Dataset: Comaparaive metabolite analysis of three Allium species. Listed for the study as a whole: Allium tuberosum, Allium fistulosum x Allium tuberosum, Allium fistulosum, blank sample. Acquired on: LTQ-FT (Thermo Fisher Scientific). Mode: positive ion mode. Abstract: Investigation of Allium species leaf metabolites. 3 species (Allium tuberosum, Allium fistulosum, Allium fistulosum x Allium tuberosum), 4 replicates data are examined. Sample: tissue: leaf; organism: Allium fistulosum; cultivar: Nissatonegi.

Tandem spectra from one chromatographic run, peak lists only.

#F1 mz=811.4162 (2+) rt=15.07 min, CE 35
665.848, 6%; 666.571, 6%; 679.784, 24%; 680.428, 27%; 681.220, 6%; 722.642, 14%; 727.777, 4%; 736.588, 100%; 737.494, 19%; 788.193, 18%; 789.058, 5%; 793.312, 6%; 801.719, 6%; 1065.436, 6%; 1066.524, 6%; 1164.526, 16%; 1165.567, 10%; 1221.611, 7%; 1222.627, 5%

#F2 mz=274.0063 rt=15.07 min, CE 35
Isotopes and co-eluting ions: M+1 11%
135.077, 13%; 149.164, 8%; 164.190, 11%; 168.059, 19%; 175.175, 17%; 182.118, 20%; 186.215, 10%; 188.166, 16%; 191.140, 10%; 202.150, 9%; 208.216, 10%; 210.041, 28%; 217.986, 9%; 227.187, 9%; 228.026, 61%; 230.121, 39%; 233.133, 33%; 237.144, 14%; 245.981, 57%; 251.055, 20%; 252.926, 18%; 255.141, 41%; 256.197, 100%; 257.305, 14%; 258.172, 13%; 259.014, 16%; 262.789, 10%; 267.959, 9%

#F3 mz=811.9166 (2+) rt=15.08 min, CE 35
666.186, 8%; 667.030, 6%; 680.490, 44%; 681.575, 4%; 722.823, 9%; 736.954, 100%; 738.019, 10%; 788.401, 15%; 789.168, 7%; 793.655, 5%; 794.570, 5%; 802.174, 7%; 1066.544, 5%; 1164.470, 5%; 1165.541, 16%; 1166.548, 6%; 1222.566, 7%

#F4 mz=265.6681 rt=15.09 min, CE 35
219.186, 5%; 220.077, 6%; 237.910, 13%; 247.116, 7%; 248.312, 12%; 249.032, 38%; 250.220, 23%; 250.972, 100%

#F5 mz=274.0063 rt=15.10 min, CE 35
141.979, 10%; 155.887, 15%; 161.131, 13%; 175.216, 25%; 176.056, 19%; 176.989, 11%; 201.184, 25%; 204.038, 23%; 207.168, 12%; 210.017, 26%; 212.002, 17%; 214.238, 12%; 218.122, 18%; 228.024, 33%; 229.939, 28%; 231.153, 22%; 231.977, 34%; 232.950, 60%; 233.976, 16%; 245.860, 66%; 246.990, 13%; 256.031, 100%; 257.266, 16%; 258.819, 36%; 261.782, 10%; 264.829, 9%; 267.207, 25%; 271.991, 13%

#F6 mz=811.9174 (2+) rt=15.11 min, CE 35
666.267, 13%; 667.014, 6%; 679.814, 10%; 680.561, 54%; 722.775, 14%; 723.576, 5%; 728.035, 5%; 736.835, 100%; 737.480, 23%; 738.141, 9%; 788.384, 18%; 789.243, 7%; 793.675, 11%; 794.535, 5%; 802.212, 10%; 1066.548, 7%; 1164.594, 8%; 1165.592, 17%; 1166.507, 7%; 1222.650, 7%

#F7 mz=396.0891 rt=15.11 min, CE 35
177.053, 24%; 217.121, 9%; 249.005, 10%; 266.217, 7%; 267.115, 15%; 306.018, 100%

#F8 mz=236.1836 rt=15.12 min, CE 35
151.047, 10%; 166.176, 100%

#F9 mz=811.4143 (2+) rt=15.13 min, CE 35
308.198, 4%; 666.106, 18%; 679.794, 42%; 680.512, 48%; 722.670, 20%; 723.633, 4%; 727.703, 5%; 736.280, 88%; 737.020, 100%; 737.945, 7%; 788.127, 30%; 789.001, 9%; 793.533, 15%; 801.695, 11%; 994.416, 7%; 1065.463, 13%; 1066.496, 8%; 1164.491, 28%; 1165.525, 16%; 1166.630, 5%; 1221.540, 11%; 1222.531, 9%

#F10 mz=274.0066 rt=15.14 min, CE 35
147.956, 13%; 149.067, 9%; 186.227, 20%; 191.120, 11%; 193.171, 16%; 201.063, 11%; 203.067, 18%; 204.128, 10%; 210.219, 22%; 214.095, 15%; 218.207, 10%; 228.111, 27%; 230.095, 58%; 231.109, 13%; 233.019, 64%; 233.801, 18%; 236.870, 11%; 243.992, 16%; 245.983, 57%; 247.025, 17%; 248.057, 19%; 248.910, 21%; 250.765, 30%; 256.038, 100%; 256.884, 19%; 258.138, 26%; 259.256, 19%; 265.796, 31%

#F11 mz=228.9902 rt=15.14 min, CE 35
71.065, 5%; 83.107, 8%; 102.083, 27%; 110.992, 6%; 113.038, 9%; 128.005, 8%; 129.057, 7%; 130.085, 19%; 135.100, 7%; 139.965, 5%; 150.915, 6%; 157.018, 16%; 158.188, 12%; 165.079, 7%; 167.048, 14%; 182.986, 44%; 184.971, 33%; 187.994, 16%; 193.018, 9%; 196.218, 9%; 200.241, 39%; 201.070, 14%; 208.082, 24%; 210.213, 48%; 211.182, 100%; 212.011, 7%; 213.014, 34%; 220.025, 8%

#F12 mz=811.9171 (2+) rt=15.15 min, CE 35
666.588, 11%; 680.255, 43%; 681.035, 18%; 723.034, 17%; 736.793, 100%; 737.536, 40%; 788.520, 21%; 789.507, 4%; 793.370, 5%; 794.090, 8%; 802.242, 9%; 995.441, 4%; 1065.501, 4%; 1066.529, 8%; 1164.630, 9%; 1165.581, 17%; 1166.599, 6%; 1222.578, 7%

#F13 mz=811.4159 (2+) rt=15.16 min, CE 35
666.034, 22%; 666.963, 5%; 679.778, 45%; 680.530, 47%; 722.658, 22%; 723.599, 5%; 728.129, 8%; 736.285, 98%; 736.997, 100%; 737.943, 9%; 788.103, 27%; 788.953, 8%; 793.148, 14%; 793.829, 6%; 794.607, 4%; 801.685, 9%; 994.433, 6%; 1065.524, 12%; 1066.521, 5%; 1164.519, 26%; 1165.529, 18%; 1166.609, 5%; 1221.502, 11%; 1222.550, 7%

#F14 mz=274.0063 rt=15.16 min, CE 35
147.126, 16%; 159.114, 20%; 160.038, 10%; 172.101, 14%; 174.099, 10%; 186.176, 25%; 200.109, 11%; 201.222, 17%; 202.176, 19%; 204.049, 11%; 210.077, 37%; 215.274, 15%; 227.905, 20%; 229.765, 17%; 233.056, 70%; 233.900, 36%; 235.055, 15%; 238.143, 13%; 244.286, 13%; 244.958, 18%; 245.985, 47%; 248.189, 12%; 249.914, 34%; 251.110, 36%; 255.130, 33%; 256.095, 100%; 257.897, 14%; 258.968, 10%

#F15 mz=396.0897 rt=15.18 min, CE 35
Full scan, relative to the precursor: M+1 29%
160.125, 4%; 177.093, 26%; 217.073, 9%; 249.102, 9%; 266.113, 5%; 267.089, 17%; 306.039, 100%

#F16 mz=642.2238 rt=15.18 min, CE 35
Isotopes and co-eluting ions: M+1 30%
195.197, 10%; 270.906, 11%; 288.813, 34%; 324.980, 38%; 354.970, 23%; 371.039, 40%; 397.100, 18%; 429.274, 80%; 430.128, 22%; 436.273, 11%; 445.163, 9%; 448.369, 35%; 449.264, 19%; 450.484, 33%; 462.451, 9%; 468.736, 10%; 541.481, 10%; 582.271, 15%; 591.367, 12%; 597.287, 25%; 607.455, 11%; 609.290, 25%; 610.249, 16%; 613.229, 59%; 614.233, 52%; 623.198, 100%; 624.179, 96%; 633.048, 13%

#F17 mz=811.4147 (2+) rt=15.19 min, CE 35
308.273, 4%; 666.054, 23%; 666.820, 6%; 679.826, 43%; 680.566, 63%; 681.519, 5%; 722.617, 22%; 723.518, 9%; 728.180, 9%; 736.277, 77%; 737.011, 100%; 737.914, 6%; 788.130, 28%; 789.075, 12%; 793.719, 11%; 801.846, 9%; 994.518, 6%; 1065.523, 11%; 1066.529, 6%; 1164.571, 23%; 1165.554, 19%; 1221.535, 13%; 1222.482, 5%

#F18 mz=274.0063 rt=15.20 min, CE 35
164.184, 10%; 168.001, 16%; 172.081, 73%; 188.876, 23%; 200.030, 13%; 201.214, 17%; 213.853, 26%; 215.982, 47%; 217.043, 10%; 225.101, 21%; 226.219, 17%; 228.042, 34%; 228.978, 32%; 230.108, 61%; 231.044, 20%; 231.914, 26%; 233.110, 74%; 233.894, 37%; 235.140, 11%; 237.994, 23%; 245.977, 25%; 251.018, 15%; 252.834, 21%; 256.220, 100%; 258.145, 15%; 266.189, 15%; 271.201, 20%; 272.093, 11%

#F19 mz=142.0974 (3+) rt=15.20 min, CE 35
97.988, 100%; 114.065, 7%

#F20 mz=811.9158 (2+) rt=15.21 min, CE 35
666.253, 13%; 667.013, 5%; 680.444, 60%; 681.480, 6%; 722.864, 12%; 723.597, 5%; 728.155, 6%; 736.853, 100%; 737.599, 35%; 788.540, 21%; 793.619, 9%; 802.567, 6%; 1066.505, 8%; 1164.756, 9%; 1165.636, 17%; 1166.593, 7%; 1222.598, 7%

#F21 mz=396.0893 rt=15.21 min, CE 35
160.102, 4%; 177.129, 25%; 217.167, 12%; 249.083, 12%; 267.055, 16%; 306.055, 100%

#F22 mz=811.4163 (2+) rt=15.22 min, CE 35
666.074, 13%; 680.087, 52%; 681.018, 9%; 722.656, 13%; 736.576, 100%; 737.473, 18%; 788.135, 18%; 789.125, 5%; 793.077, 5%; 794.093, 6%; 801.555, 8%; 1065.463, 7%; 1066.453, 4%; 1164.571, 17%; 1165.547, 11%; 1221.519, 6%; 1222.615, 5%

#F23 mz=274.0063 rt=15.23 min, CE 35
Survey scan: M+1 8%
149.047, 15%; 163.136, 17%; 169.216, 12%; 172.067, 92%; 173.062, 19%; 186.082, 62%; 189.171, 30%; 193.103, 13%; 200.169, 32%; 203.218, 52%; 214.163, 30%; 216.071, 80%; 226.084, 16%; 230.087, 40%; 233.013, 51%; 234.007, 13%; 238.200, 40%; 242.031, 13%; 244.201, 60%; 246.074, 68%; 248.094, 15%; 250.896, 31%; 252.221, 30%; 254.052, 14%; 255.272, 88%; 256.200, 100%; 258.046, 18%; 259.150, 28%

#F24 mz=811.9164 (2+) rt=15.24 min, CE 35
666.173, 10%; 680.318, 36%; 680.962, 9%; 681.574, 4%; 722.798, 9%; 728.131, 5%; 736.962, 100%; 738.110, 6%; 788.574, 19%; 793.680, 8%; 802.204, 8%; 1066.558, 6%; 1164.598, 8%; 1165.594, 13%; 1166.626, 5%; 1222.672, 5%

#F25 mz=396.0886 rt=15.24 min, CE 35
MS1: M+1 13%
177.028, 25%; 217.166, 19%; 249.123, 18%; 267.113, 14%; 306.056, 100%

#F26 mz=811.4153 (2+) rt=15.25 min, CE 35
308.216, 5%; 538.291, 4%; 665.806, 12%; 666.491, 11%; 680.095, 88%; 681.005, 21%; 722.686, 22%; 727.925, 6%; 728.716, 4%; 736.265, 74%; 736.946, 100%; 737.925, 7%; 788.164, 27%; 789.041, 11%; 792.807, 5%; 793.688, 12%; 794.573, 4%; 801.698, 10%; 994.518, 4%; 995.627, 6%; 1065.442, 12%; 1066.527, 6%; 1164.492, 29%; 1165.479, 19%; 1166.580, 6%; 1221.630, 12%; 1222.646, 6%; 1223.645, 4%

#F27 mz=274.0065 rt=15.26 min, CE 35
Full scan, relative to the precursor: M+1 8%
139.088, 9%; 162.119, 9%; 167.970, 9%; 172.047, 99%; 186.084, 18%; 186.957, 11%; 188.050, 10%; 189.198, 23%; 201.162, 10%; 202.237, 30%; 204.183, 15%; 210.216, 9%; 214.129, 9%; 216.076, 93%; 218.174, 8%; 226.181, 22%; 227.880, 16%; 230.226, 32%; 232.961, 30%; 238.140, 16%; 243.983, 24%; 245.001, 9%; 246.114, 37%; 247.984, 12%; 255.141, 82%; 256.139, 100%; 258.130, 14%; 258.947, 13%

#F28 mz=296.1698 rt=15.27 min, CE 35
117.035, 19%; 182.035, 15%; 215.246, 4%; 223.009, 40%; 224.042, 5%; 235.824, 6%; 240.114, 7%; 250.223, 100%; 251.154, 11%; 251.930, 9%; 258.264, 26%; 269.059, 6%; 272.697, 6%; 274.901, 8%; 278.007, 42%; 278.901, 20%; 279.994, 9%; 281.000, 13%; 286.949, 84%; 287.886, 37%; 288.774, 9%

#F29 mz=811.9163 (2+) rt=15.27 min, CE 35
666.288, 13%; 667.104, 5%; 680.266, 53%; 681.045, 20%; 722.838, 14%; 723.557, 4%; 728.553, 5%; 736.785, 100%; 737.517, 43%; 788.544, 23%; 793.747, 11%; 802.156, 10%; 1065.500, 4%; 1066.483, 9%; 1164.624, 10%; 1165.571, 17%; 1166.552, 7%; 1222.597, 8%

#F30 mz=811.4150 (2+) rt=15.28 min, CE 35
665.777, 7%; 666.511, 8%; 680.102, 48%; 680.997, 11%; 722.390, 9%; 723.043, 8%; 736.584, 100%; 737.525, 23%; 787.806, 9%; 788.540, 12%; 793.207, 7%; 794.122, 5%; 801.712, 7%; 1065.551, 7%; 1164.522, 17%; 1165.592, 9%; 1221.592, 7%

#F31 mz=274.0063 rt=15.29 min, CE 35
162.057, 8%; 163.071, 15%; 172.009, 54%; 175.146, 9%; 199.959, 8%; 201.234, 26%; 202.015, 6%; 203.105, 17%; 206.109, 7%; 210.057, 20%; 211.087, 9%; 215.961, 100%; 217.259, 24%; 225.912, 34%; 230.124, 7%; 232.972, 44%; 233.940, 7%; 237.978, 13%; 244.157, 32%; 246.002, 37%; 246.773, 7%; 247.962, 11%; 252.266, 7%; 255.287, 55%; 256.170, 67%; 257.935, 7%; 259.083, 9%; 265.884, 7%

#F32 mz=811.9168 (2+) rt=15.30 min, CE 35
666.222, 13%; 666.971, 5%; 679.892, 12%; 680.560, 55%; 681.414, 5%; 722.834, 12%; 723.438, 5%; 728.069, 6%; 736.866, 100%; 737.585, 37%; 788.344, 15%; 788.982, 9%; 793.747, 12%; 802.207, 8%; 995.510, 5%; 1065.461, 4%; 1066.559, 7%; 1164.530, 8%; 1165.569, 20%; 1166.620, 7%; 1222.594, 8%

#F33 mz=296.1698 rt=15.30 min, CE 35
117.071, 4%; 182.077, 33%; 194.094, 4%; 206.980, 6%; 222.162, 4%; 223.101, 25%; 224.161, 5%; 240.109, 6%; 250.016, 100%; 250.996, 24%; 252.160, 8%; 255.042, 44%; 268.207, 9%; 278.016, 29%; 280.009, 12%; 281.056, 14%; 287.101, 46%; 288.113, 10%; 288.754, 4%

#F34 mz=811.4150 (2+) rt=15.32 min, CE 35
308.211, 6%; 665.744, 10%; 666.579, 11%; 679.820, 43%; 680.497, 44%; 681.404, 4%; 722.627, 18%; 727.843, 10%; 736.368, 100%; 737.053, 85%; 737.942, 8%; 788.075, 33%; 789.017, 8%; 793.162, 14%; 793.986, 4%; 801.687, 13%; 994.399, 5%; 1065.445, 12%; 1066.403, 5%; 1164.577, 23%; 1165.620, 18%; 1166.645, 7%; 1221.524, 10%; 1222.551, 9%

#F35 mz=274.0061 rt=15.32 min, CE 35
151.124, 25%; 163.171, 11%; 171.879, 30%; 174.998, 6%; 186.168, 10%; 190.051, 9%; 194.160, 9%; 202.132, 14%; 203.028, 13%; 209.250, 11%; 210.225, 10%; 215.898, 70%; 216.941, 7%; 226.022, 25%; 227.968, 28%; 229.097, 16%; 229.875, 12%; 232.116, 19%; 232.794, 40%; 238.194, 10%; 243.828, 15%; 246.161, 32%; 251.019, 62%; 255.243, 56%; 256.061, 100%; 258.080, 8%; 262.863, 6%; 272.009, 16%

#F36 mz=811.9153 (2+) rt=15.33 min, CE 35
666.280, 10%; 667.038, 4%; 680.277, 44%; 681.053, 20%; 722.788, 13%; 723.591, 6%; 728.091, 5%; 736.562, 33%; 737.166, 100%; 788.412, 18%; 789.095, 10%; 793.336, 6%; 793.969, 8%; 802.270, 8%; 995.436, 4%; 1066.492, 8%; 1164.571, 8%; 1165.554, 18%; 1166.544, 7%; 1222.577, 6%

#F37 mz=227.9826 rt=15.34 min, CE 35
102.118, 5%; 127.123, 4%; 149.119, 7%; 156.057, 22%; 165.059, 12%; 165.985, 11%; 169.082, 5%; 182.016, 17%; 183.979, 8%; 186.847, 100%; 191.145, 6%; 200.046, 9%; 205.158, 9%; 207.070, 10%; 209.208, 19%; 210.179, 20%; 211.073, 6%; 212.230, 6%; 213.207, 6%; 219.236, 8%

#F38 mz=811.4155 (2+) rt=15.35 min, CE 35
666.085, 12%; 667.055, 4%; 679.878, 29%; 680.593, 28%; 722.615, 11%; 727.653, 5%; 736.601, 100%; 737.581, 14%; 788.051, 17%; 788.947, 6%; 793.599, 7%; 801.689, 4%; 1065.448, 7%; 1164.558, 15%; 1165.506, 11%; 1221.562, 6%; 1222.569, 4%

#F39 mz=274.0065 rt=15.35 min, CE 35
104.919, 16%; 147.175, 15%; 151.086, 100%; 163.187, 33%; 175.112, 28%; 201.117, 36%; 202.116, 18%; 203.068, 32%; 214.078, 26%; 216.051, 43%; 217.135, 69%; 217.965, 16%; 226.005, 30%; 228.130, 40%; 230.121, 24%; 231.002, 16%; 232.148, 22%; 232.935, 66%; 233.981, 39%; 243.949, 16%; 246.054, 68%; 246.942, 22%; 251.067, 15%; 255.239, 71%; 255.981, 96%; 257.908, 17%; 259.146, 43%; 265.108, 35%

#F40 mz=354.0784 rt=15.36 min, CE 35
177.006, 8%; 208.023, 12%; 224.990, 100%; 279.114, 10%

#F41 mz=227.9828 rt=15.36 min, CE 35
88.014, 8%; 156.155, 9%; 166.002, 8%; 172.113, 5%; 182.017, 18%; 184.043, 5%; 186.990, 100%; 197.969, 5%; 199.990, 8%; 205.005, 6%; 209.188, 11%; 210.115, 22%; 212.058, 5%

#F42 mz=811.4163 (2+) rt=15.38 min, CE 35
665.823, 6%; 666.578, 7%; 680.050, 54%; 681.002, 10%; 722.318, 6%; 722.943, 8%; 736.583, 100%; 737.507, 19%; 788.118, 17%; 793.061, 6%; 794.050, 5%; 801.681, 5%; 994.407, 4%; 1065.438, 8%; 1066.485, 5%; 1164.539, 17%; 1165.594, 11%; 1221.636, 4%; 1222.500, 4%

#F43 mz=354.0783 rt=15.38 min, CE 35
177.134, 8%; 207.944, 11%; 225.004, 100%; 279.056, 11%

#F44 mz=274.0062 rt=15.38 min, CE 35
149.150, 13%; 151.012, 100%; 167.999, 11%; 183.952, 8%; 189.131, 10%; 191.128, 14%; 202.189, 9%; 209.940, 8%; 216.012, 6%; 217.189, 11%; 228.023, 19%; 228.997, 7%; 230.031, 14%; 231.161, 14%; 233.054, 22%; 233.905, 17%; 246.183, 15%; 247.045, 8%; 248.914, 10%; 250.725, 11%; 253.225, 13%; 255.319, 29%; 256.170, 47%; 259.088, 10%; 259.898, 21%; 262.784, 6%; 265.124, 21%; 271.850, 8%

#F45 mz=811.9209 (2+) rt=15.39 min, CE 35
666.258, 8%; 679.879, 10%; 680.569, 40%; 723.015, 12%; 728.090, 4%; 736.954, 100%; 738.002, 6%; 788.479, 16%; 793.667, 9%; 802.156, 9%; 1066.510, 5%; 1164.631, 8%; 1165.589, 12%; 1166.591, 5%; 1222.606, 5%

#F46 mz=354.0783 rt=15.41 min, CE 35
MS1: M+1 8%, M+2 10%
177.055, 7%; 207.962, 13%; 224.984, 100%; 279.131, 11%

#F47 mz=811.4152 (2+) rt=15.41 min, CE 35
665.750, 5%; 666.498, 7%; 680.069, 43%; 680.902, 7%; 722.658, 11%; 736.570, 100%; 737.489, 22%; 787.885, 8%; 788.624, 11%; 793.223, 8%; 801.688, 6%; 1065.487, 8%; 1164.541, 14%; 1165.584, 11%; 1221.501, 5%; 1222.581, 5%

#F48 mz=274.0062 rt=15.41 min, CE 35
123.139, 10%; 135.169, 9%; 149.173, 17%; 151.025, 100%; 169.099, 11%; 202.158, 19%; 204.127, 14%; 205.090, 13%; 209.937, 14%; 215.994, 9%; 217.111, 21%; 228.085, 25%; 230.058, 15%; 232.815, 64%; 233.859, 11%; 243.140, 18%; 244.129, 20%; 245.754, 42%; 248.019, 10%; 249.853, 13%; 251.148, 8%; 252.930, 9%; 254.996, 27%; 256.222, 40%; 257.871, 13%; 258.973, 9%; 261.877, 24%; 264.206, 8%

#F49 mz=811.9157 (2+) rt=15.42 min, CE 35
665.961, 5%; 666.734, 15%; 680.245, 48%; 681.005, 20%; 722.797, 11%; 723.523, 5%; 728.125, 8%; 736.772, 100%; 737.541, 43%; 788.538, 25%; 789.489, 5%; 793.821, 7%; 794.604, 5%; 802.208, 11%; 995.468, 4%; 1066.478, 8%; 1164.506, 7%; 1165.524, 19%; 1166.588, 12%; 1222.495, 6%

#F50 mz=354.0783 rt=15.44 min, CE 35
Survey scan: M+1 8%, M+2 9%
177.100, 7%; 207.931, 12%; 225.071, 100%; 279.113, 10%

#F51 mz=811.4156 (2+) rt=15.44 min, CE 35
665.795, 5%; 666.525, 6%; 680.076, 48%; 681.079, 8%; 722.584, 11%; 736.587, 100%; 737.489, 19%; 787.938, 13%; 788.645, 12%; 793.174, 6%; 794.097, 5%; 801.638, 8%; 1065.527, 7%; 1066.551, 4%; 1164.564, 18%; 1165.568, 11%; 1221.638, 7%
